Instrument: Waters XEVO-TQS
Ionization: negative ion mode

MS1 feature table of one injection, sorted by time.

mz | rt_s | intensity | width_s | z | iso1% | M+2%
253.390 | 475 | 1.9e6 | 18 | - | - | -
216.450 | 478 | 4.3e6 | 21 | - | - | -
98.778 | 478 | 3.7e6 | 21 | - | - | -
189.498 | 481 | 1.1e7 | 11 | - | - | -
189.562 | 481 | 1.0e7 | 13 | - | - | -
173.108 | 481 | 9.5e6 | 13 | - | - | -
173.044 | 481 | 9.5e6 | 8 | - | - | -
172.916 | 481 | 9.0e6 | 11 | - | - | -
172.788 | 481 | 8.9e6 | 8 | - | - | -
190.330 | 481 | 8.9e6 | 16 | - | - | -
172.980 | 481 | 8.8e6 | 11 | - | - | -
172.724 | 481 | 8.1e6 | 13 | - | - | -
129.061 | 481 | 7.2e6 | 13 | - | - | -
129.189 | 481 | 6.8e6 | 13 | - | - | -
172.852 | 481 | 6.6e6 | 8 | - | - | -
172.660 | 481 | 6.6e6 | 16 | - | - | -
173.236 | 481 | 6.2e6 | 8 | - | - | -
173.172 | 481 | 6.2e6 | 16 | - | - | -
172.468 | 481 | 6.1e6 | 13 | - | - | -
172.020 | 481 | 5.0e6 | 16 | - | - | -
189.434 | 481 | 4.2e6 | 21 | - | - | -
171.700 | 481 | 2.1e6 | 16 | - | - | -
449.853 | 481 | 1.7e6 | 42 | - | - | -
232.903 | 483 | 2.8e6 | 21 | - | - | -
177.334 | 486 | 1.0e7 | 16 | - | - | -
195.260 | 486 | 9.5e6 | 18 | - | - | -
254.606 | 486 | 9.3e6 | 13 | - | - | -
194.491 | 486 | 9.2e6 | 13 | - | - | -
255.118 | 486 | 8.9e6 | 16 | - | - | -
194.427 | 486 | 8.4e6 | 16 | - | - | -
254.990 | 486 | 8.2e6 | 16 | - | - | -
254.862 | 486 | 7.9e6 | 13 | - | - | -
255.054 | 486 | 7.5e6 | 21 | - | - | -
254.734 | 486 | 7.5e6 | 13 | - | - | -
254.670 | 486 | 6.9e6 | 18 | - | - | -
254.926 | 486 | 6.7e6 | 29 | - | - | -
97.369 | 486 | 6.3e6 | 16 | - | - | -
254.478 | 486 | 6.0e6 | 13 | - | - | -
158.703 | 486 | 5.9e6 | 8 | - | - | -
158.768 | 486 | 5.6e6 | 8 | - | - | -
315.039 | 486 | 5.5e6 | 16 | - | - | -
254.542 | 486 | 5.2e6 | 11 | - | - | -
175.285 | 486 | 5.1e6 | 16 | - | - | -
254.414 | 486 | 5.0e6 | 13 | - | - | -
194.363 | 486 | 4.6e6 | 16 | - | - | -
314.782 | 486 | 4.5e6 | 11 | - | - | -
195.324 | 486 | 4.3e6 | 13 | - | - | -
159.152 | 486 | 4.3e6 | 11 | - | - | -
314.526 | 486 | 4.2e6 | 13 | - | - | -
314.718 | 486 | 4.1e6 | 13 | - | - | -
254.350 | 486 | 3.9e6 | 13 | - | - | -
314.654 | 486 | 3.8e6 | 16 | - | - | -
210.817 | 486 | 3.7e6 | 26 | - | - | -
211.137 | 486 | 3.4e6 | 32 | - | - | -
315.103 | 486 | 3.2e6 | 24 | - | - | -
211.009 | 486 | 2.8e6 | 69 | - | - | -
210.881 | 486 | 2.8e6 | 37 | - | - | -
314.398 | 486 | 2.6e6 | 16 | - | - | -
466.689 | 486 | 2.5e6 | 26 | - | - | -
314.590 | 486 | 2.2e6 | 18 | - | - | -
233.160 | 486 | 2.1e6 | 21 | - | - | -
195.388 | 486 | 2.0e6 | 32 | - | - | -
466.625 | 486 | 1.9e6 | 29 | - | - | -
178.614 | 486 | 1.9e6 | 63 | - | - | -
255.950 | 486 | 1.2e6 | 34 | - | - | -
217.475 | 489 | 1.1e7 | 8 | - | - | -
114.656 | 489 | 9.2e6 | 16 | - | - | -
114.528 | 489 | 8.8e6 | 8 | - | - | -
148.716 | 489 | 7.8e6 | 16 | - | - | -
335.076 | 489 | 7.1e6 | 16 | - | - | -
148.972 | 489 | 7.1e6 | 11 | - | - | -
254.798 | 489 | 6.3e6 | 26 | - | - | -
148.844 | 489 | 6.1e6 | 8 | - | - | -
148.780 | 489 | 5.8e6 | 13 | - | - | -
148.652 | 489 | 5.7e6 | 16 | - | - | -
149.164 | 489 | 5.6e6 | 13 | - | - | -
149.100 | 489 | 5.2e6 | 11 | - | - | -
314.847 | 489 | 3.7e6 | 16 | - | - | -
191.867 | 489 | 3.4e6 | 11 | - | - | -
149.228 | 489 | 3.3e6 | 26 | - | - | -
219.075 | 489 | 3.2e6 | 24 | - | - | -
314.975 | 489 | 3.1e6 | 18 | - | - | -
314.910 | 489 | 3.0e6 | 21 | - | - | -
173.877 | 489 | 3.0e6 | 13 | - | - | -
314.334 | 489 | 2.9e6 | 16 | - | - | -
174.069 | 489 | 2.9e6 | 13 | - | - | -
315.167 | 489 | 2.5e6 | 21 | - | - | -
194.299 | 489 | 2.5e6 | 16 | - | - | -
314.462 | 489 | 2.0e6 | 13 | - | - | -
234.824 | 489 | 1.7e6 | 18 | - | - | -
467.137 | 489 | 1.6e6 | 29 | - | - | -
115.360 | 491 | 4.5e6 | 13 | - | - | -
175.349 | 491 | 1.9e6 | 40 | - | - | -
233.031 | 494 | 2.7e6 | 21 | - | - | -
210.625 | 494 | 2.6e6 | 16 | - | - | -
232.839 | 494 | 2.5e6 | 18 | - | - | -
234.696 | 494 | 1.9e6 | 18 | - | - | -
133.351 | 494 | 1.5e6 | 16 | - | - | -
117.217 | 496 | 9.7e6 | 13 | - | - | -
116.769 | 496 | 9.5e6 | 13 | - | - | -
